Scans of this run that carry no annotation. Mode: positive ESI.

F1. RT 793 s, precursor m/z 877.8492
Tall (> 40 %)	265.9622,226.9514,158.9641,129.9876,90.9771
Medium (10–40 %)	401.9362,362.9257,216.8463,197.9750,74.0970
Short (≤ 10 %)	469.9247,430.9155,333.9478,303.3249,266.9644,227.9510,198.9565,62.9823

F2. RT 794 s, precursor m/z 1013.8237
Tall (> 40 %)	265.9624,226.9514,158.9642,129.9875,90.9771
Medium (10–40 %)	401.9359,362.9252,197.9748
Short (≤ 10 %)	469.9226,460.6799,443.1711,430.9138,333.9517,294.9388,266.9645,226.9773,200.0734,74.0969

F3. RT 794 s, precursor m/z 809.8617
Tall (> 40 %)	265.9622,226.9512,158.9641,129.9877,90.9771
Medium (10–40 %)	217.0259,197.9750,74.0971
Short (≤ 10 %)	442.2331,401.9386,362.9229,333.9482,303.3195,266.9659,198.9562,69.0707,62.9825,57.0707

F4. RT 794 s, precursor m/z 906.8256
Tall (> 40 %)	226.9513,158.9641,90.9771
Medium (10–40 %)	362.9260
Short (≤ 10 %)	430.9140,294.9390,227.9544

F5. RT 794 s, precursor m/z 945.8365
Tall (> 40 %)	265.9621,226.9515,158.9641,129.9877,90.9771
Medium (10–40 %)	401.9363,362.9259,197.9747,74.0971
Short (≤ 10 %)	631.8642,469.9257,430.9153,333.9473,294.9395,266.9661,227.9551,200.9523,198.9566

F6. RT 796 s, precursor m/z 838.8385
Tall (> 40 %)	226.9514,158.9641,90.9771
Medium (10–40 %)	362.9260
Short (≤ 10 %)	430.9134,294.9385,227.9547,74.0970

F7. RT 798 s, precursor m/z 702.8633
Tall (> 40 %)	226.9513,158.9640,90.9771
Short (≤ 10 %)	362.9258,294.9384,227.9549,89.0601

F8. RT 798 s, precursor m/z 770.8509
Tall (> 40 %)	226.9514,158.9641,90.9771
Medium (10–40 %)	362.9261
Short (≤ 10 %)	294.9394,227.9545

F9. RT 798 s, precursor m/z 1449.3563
Tall (> 40 %)	1449.3574
Medium (10–40 %)	226.9513
Short (≤ 10 %)	1434.3370,634.8753,566.8890,498.9001,430.9134,362.9263,357.0684,301.0591,299.0616,294.9384,287.0077,285.0091,167.0558,161.1451,161.0342,158.9640

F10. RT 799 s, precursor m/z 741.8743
Tall (> 40 %)	265.9623,226.9514,158.9640,129.9877,90.9771
Medium (10–40 %)	197.9751
Short (≤ 10 %)	402.1794,399.2939,380.4456,362.9239,303.3415,266.9636,227.9552,198.9557,130.9912,74.0968,64.9779,62.9823

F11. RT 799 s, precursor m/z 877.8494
Tall (> 40 %)	265.9621,226.9514,158.9641,129.9876,90.9770
Medium (10–40 %)	401.9351,362.9253,219.1499,197.9750,74.0970
Short (≤ 10 %)	536.7887,333.9496,294.9375,266.9622,227.9528,198.9563,89.9460,62.9822

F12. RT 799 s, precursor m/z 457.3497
Tall (> 40 %)	457.3513
Medium (10–40 %)	216.8468,74.0972
Short (≤ 10 %)	336.9177,303.3372,252.8772,184.8883,183.1388,129.9874,90.9768,64.9780

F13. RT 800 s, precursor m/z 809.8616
Tall (> 40 %)	265.9623,226.9515,158.9642,129.9876,90.9771
Medium (10–40 %)	217.0295,197.9746,62.9824
Short (≤ 10 %)	401.9366,362.9260,333.9452,303.3221,294.9393,266.9648,227.9533,198.9559,74.0969,57.0705

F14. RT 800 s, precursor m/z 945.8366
Tall (> 40 %)	265.9622,226.9514,158.9642,129.9877,90.9772
Medium (10–40 %)	401.9345,362.9250,197.9754,74.0972
Short (≤ 10 %)	818.3775,469.9227,430.9125,333.9482,294.9374,266.9636,227.9550,226.9769,198.9567

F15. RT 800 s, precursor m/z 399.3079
Tall (> 40 %)	399.3088,129.9877,90.9771
Medium (10–40 %)	197.9750,158.9639,62.9824
Short (≤ 10 %)	265.9629,226.9519,85.9981,74.0969,73.0289

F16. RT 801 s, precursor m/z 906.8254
Tall (> 40 %)	226.9513,158.9640,90.9771
Medium (10–40 %)	362.9261
Short (≤ 10 %)	430.9132,294.9387,227.9546

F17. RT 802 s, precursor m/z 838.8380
Tall (> 40 %)	226.9514,158.9640,90.9771
Medium (10–40 %)	362.9261
Short (≤ 10 %)	430.9137,294.9391,227.9552,74.0970

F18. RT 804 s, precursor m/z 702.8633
Tall (> 40 %)	226.9514,158.9641,90.9771
Short (≤ 10 %)	362.9258,294.9388,227.9553,89.0602

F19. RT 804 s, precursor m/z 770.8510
Tall (> 40 %)	226.9513,158.9641,90.9771
Medium (10–40 %)	362.9261
Short (≤ 10 %)	430.9142,294.9387,227.9548,216.7636

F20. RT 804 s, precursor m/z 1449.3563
Tall (> 40 %)	1449.3574
Medium (10–40 %)	226.9515
Short (≤ 10 %)	1434.3231,702.8660,634.8723,566.8875,498.9013,430.9135,362.9258,361.0258,357.0672,294.9395,287.0064,285.0085,167.0557,161.1453,161.0343,158.9639

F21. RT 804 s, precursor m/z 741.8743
Tall (> 40 %)	265.9621,226.9512,158.9641,129.9876,90.9771
Medium (10–40 %)	197.9749,62.9823
Short (≤ 10 %)	401.9356,303.3593,303.3226,266.9647,265.9296,234.2547,198.9570,85.9984,75.1002,74.0968,64.9780

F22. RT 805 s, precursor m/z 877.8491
Tall (> 40 %)	265.9622,226.9515,158.9641,129.9877,90.9771,74.0970
Medium (10–40 %)	401.9359,362.9251,197.9747
Short (≤ 10 %)	430.9083,374.0946,325.3192,294.9396,266.9641,227.9548,226.9752,198.9562,62.9823

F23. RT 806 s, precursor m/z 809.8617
Tall (> 40 %)	265.9623,226.9514,158.9641,129.9877,90.9772
Medium (10–40 %)	217.8665,197.9749,74.0972
Short (≤ 10 %)	789.5951,456.7845,401.9346,362.9263,333.9479,303.3465,266.9654,198.9562,85.9979,62.9822

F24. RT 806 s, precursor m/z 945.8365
Tall (> 40 %)	265.9622,226.9514,158.9640,129.9876,90.9771
Medium (10–40 %)	401.9366,362.9268,217.9110,197.9755,74.0971
Short (≤ 10 %)	469.9257,430.9119,303.3366,294.9382,266.9647,265.9298,227.9534,200.9532

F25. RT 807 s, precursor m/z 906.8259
Tall (> 40 %)	226.9513,158.9641,90.9771
Medium (10–40 %)	362.9260
Short (≤ 10 %)	430.9138,294.9386,227.9547

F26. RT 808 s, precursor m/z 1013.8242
Tall (> 40 %)	265.9623,226.9515,158.9642,129.9877,90.9771
Medium (10–40 %)	430.9124,401.9367,362.9274,197.9741
Short (≤ 10 %)	545.9303,469.9246,333.9490,303.3252,294.9380,266.9666,227.9550,118.9842,74.0970

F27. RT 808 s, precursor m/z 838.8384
Tall (> 40 %)	226.9515,158.9641,90.9772
Medium (10–40 %)	362.9266
Short (≤ 10 %)	430.9132,294.9395,227.9554,74.0971

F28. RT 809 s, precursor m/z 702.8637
Tall (> 40 %)	226.9514,158.9641,90.9771
Short (≤ 10 %)	362.9268,294.9379,227.9551,89.0602

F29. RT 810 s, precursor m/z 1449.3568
Tall (> 40 %)	1449.3575
Medium (10–40 %)	226.9514
Short (≤ 10 %)	1434.3470,634.8753,566.8889,498.8998,430.9141,362.9261,361.0229,357.0678,301.0594,299.0612,294.9384,287.0062,285.0110,161.1452,161.0340,158.9643

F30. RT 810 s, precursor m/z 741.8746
Tall (> 40 %)	265.9624,226.9516,158.9642,129.9877,90.9772
Medium (10–40 %)	197.9745,62.9822
Short (≤ 10 %)	303.3492,303.3157,266.9649,227.9546,226.9769,200.9508,198.9563,130.9915,85.9979,74.0968,64.9780

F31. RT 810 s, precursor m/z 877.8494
Tall (> 40 %)	265.9622,226.9514,158.9642,129.9877,90.9771
Medium (10–40 %)	401.9358,362.9259,303.3303,197.9754,74.0970
Short (≤ 10 %)	723.0302,333.9503,294.9394,266.9652,130.9912,85.9980,75.1005,62.9824

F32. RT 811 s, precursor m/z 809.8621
Tall (> 40 %)	265.9625,226.9516,158.9642,129.9877,90.9772
Medium (10–40 %)	217.0199,197.9752,74.0969
Short (≤ 10 %)	401.9349,362.9257,303.3191,266.9663,227.9538,226.9280,198.9570,159.9672,145.1732,62.9823

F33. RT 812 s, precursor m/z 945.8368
Tall (> 40 %)	265.9624,226.9515,158.9640,129.9878,90.9772
Medium (10–40 %)	401.9391,362.9271,197.9752,74.0969
Short (≤ 10 %)	469.9238,430.9120,333.9497,294.9367,266.9656,227.9545,198.9558,130.9915,85.9984

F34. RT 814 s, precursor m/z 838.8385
Tall (> 40 %)	226.9514,158.9641,90.9771
Medium (10–40 %)	362.9263
Short (≤ 10 %)	430.9137,294.9391,227.9549

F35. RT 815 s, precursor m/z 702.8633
Tall (> 40 %)	226.9513,158.9640,90.9771
Short (≤ 10 %)	362.9259,294.9387,227.9547

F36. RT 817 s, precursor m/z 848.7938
Tall (> 40 %)	90.9771
Medium (10–40 %)	303.3247,226.9516,220.9353,217.1453,217.1188,158.9643,80.9482
Short (≤ 10 %)	713.0580,635.0225,385.4391,251.7614,59.0391

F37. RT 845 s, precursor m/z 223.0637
Tall (> 40 %)	200.9721,196.9040,177.9563,155.9748
Medium (10–40 %)	223.0638,209.0116,207.0330,159.9460,156.9972,156.9830,153.9586,137.9641,102.9485
Short (≤ 10 %)	195.9092,174.9933,132.9590,84.9376,84.0447

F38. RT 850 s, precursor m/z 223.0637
Tall (> 40 %)	200.9722,196.9046,177.9570,155.9746
Medium (10–40 %)	223.0632,209.0118,207.0322,206.8874,174.9941,159.9457,156.9962,156.9829,155.9614,153.9585,137.9637,107.0856,91.0569,73.0473

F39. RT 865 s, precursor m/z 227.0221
Tall (> 40 %)	227.0207,210.9903,131.9739,113.9636,69.0702,57.0705
Medium (10–40 %)	120.0375,95.0863,86.0177,83.0862,81.0703,71.0862,55.0548

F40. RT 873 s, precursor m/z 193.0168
Tall (> 40 %)	177.1271,167.0559,149.0592,149.0451,137.0959,135.1165,135.0798,135.0441,133.1008,123.0808,121.1005,109.1014,107.0860,105.0700,95.0858,93.0704,81.0705,58.0658

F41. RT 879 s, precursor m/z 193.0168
Tall (> 40 %)	169.0359,167.0550,149.0587,135.1163,135.0439,133.1009,131.9744,131.0845,121.1013,107.0856,105.0703,95.0858,93.0702,81.0704,67.0548,58.0660,57.0705,55.0549

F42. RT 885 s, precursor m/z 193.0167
Tall (> 40 %)	193.0164,149.0954,149.0590,135.1160,135.0437,121.1009,107.0854,95.0859,93.0697,81.0703
Medium (10–40 %)	175.0736,167.0549,135.0797,130.0162,95.0492,83.9534,71.0495,57.0705

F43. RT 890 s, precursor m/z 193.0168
Tall (> 40 %)	188.9243,177.0905,167.0555,151.0241,149.0961,149.0594,135.1166,135.0435,119.0856,116.9663,109.1017,107.0857,104.0701,95.0858,93.0703,81.0702,79.0547,57.0705

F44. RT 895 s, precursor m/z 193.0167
Tall (> 40 %)	149.0958,147.1167,135.0441,133.1015,121.1013,119.0859,109.1012,107.0859,105.0705,95.0863,93.0701,58.0658,57.0706,55.0549
Medium (10–40 %)	149.0444,135.1165,81.0702,80.9665

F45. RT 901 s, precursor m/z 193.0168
Tall (> 40 %)	177.0918,167.0553,149.0956,149.0592,135.0803,135.0440,133.1007,121.1012,119.0860,116.9661,107.0858,105.0700,95.0861,93.0705,81.0702,58.0658,57.0706
Medium (10–40 %)	137.1312

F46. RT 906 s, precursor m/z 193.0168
Tall (> 40 %)	167.0560,149.0962,149.0596,149.0450,147.1166,135.1172,135.0436,133.1018,123.1174,121.1014,119.0851,116.9662,109.0645,107.0858,95.0857,93.0701,81.0701
Medium (10–40 %)	135.0797

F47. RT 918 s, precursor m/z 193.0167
Tall (> 40 %)	167.0556,149.1317,149.0590,149.0460,147.1161,135.1169,135.0807,133.1010,121.1012,119.0858,109.0652,107.0859,105.0702,95.0858,93.0704,83.0495,81.0705,69.0704

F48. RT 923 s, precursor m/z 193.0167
Tall (> 40 %)	177.0901,175.1480,169.0348,167.0551,149.0595,147.1165,135.0801,133.1013,121.1013,109.1016,109.0652,107.0856,105.0700,95.0856,93.0701,81.0703,67.0548,57.0705

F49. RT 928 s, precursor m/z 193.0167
Tall (> 40 %)	193.0163,169.0347,167.0553,149.0957,149.0445,147.1169,135.1165,133.1009,121.1015,119.0856,109.1011,107.0856,105.0703,95.0861,93.0703,81.0703,69.0705,57.0704

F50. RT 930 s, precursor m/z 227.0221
Tall (> 40 %)	220.7800,185.1329,95.0859,83.0860,71.0860,69.0702,57.0706,55.0549
Medium (10–40 %)	220.7590,159.1161,131.0856,59.9040,53.0588

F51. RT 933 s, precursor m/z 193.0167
Tall (> 40 %)	193.0162,167.0557,149.0956,149.0458,147.1171,135.1168,135.0801,133.1013,119.0857,109.0650,107.0857,105.0706,95.0856,93.0699,81.0704,57.0705
Medium (10–40 %)	149.0592,79.0547

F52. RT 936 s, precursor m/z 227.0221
Tall (> 40 %)	220.7757,83.0859,69.0703,57.0704,55.0548
Medium (10–40 %)	187.0771,147.0794,147.0324,122.0959,95.0857,81.0704,71.0860,57.0341

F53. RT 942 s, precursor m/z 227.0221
Tall (> 40 %)	95.0859,86.0971,83.0863,69.0704,57.0706,57.0342,55.0549
Medium (10–40 %)	173.1318,138.0480,116.1061,111.0803,110.1105,107.0858,78.9221,73.9135,71.0863,68.0388,62.9982

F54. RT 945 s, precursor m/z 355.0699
Tall (> 40 %)	285.0094,91.0579,73.0475
Medium (10–40 %)	287.0057,286.0105
Short (≤ 10 %)	355.0709,286.9427,268.9781,161.9903,93.0547,92.0571,84.8668,75.0443,74.0471

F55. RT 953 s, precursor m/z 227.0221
Tall (> 40 %)	95.0859,69.0704,57.0705,55.0549
Medium (10–40 %)	180.0293,175.9599,173.1318,119.0867,116.1070,105.0700,103.0493,97.1016,91.0548,83.0860,71.0861

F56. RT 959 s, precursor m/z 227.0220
Tall (> 40 %)	97.1013,95.0858,83.0861,72.0447,71.0860,69.0704,57.0704
Medium (10–40 %)	171.1159,141.8618,109.1016,85.1013,63.0428

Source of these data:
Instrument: Q Exactive HF
Sample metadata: run type: blank
Dataset: Tuebingen Forest Soil Meta-Metabolome
Keywords: Soil, Meta-Metabolome
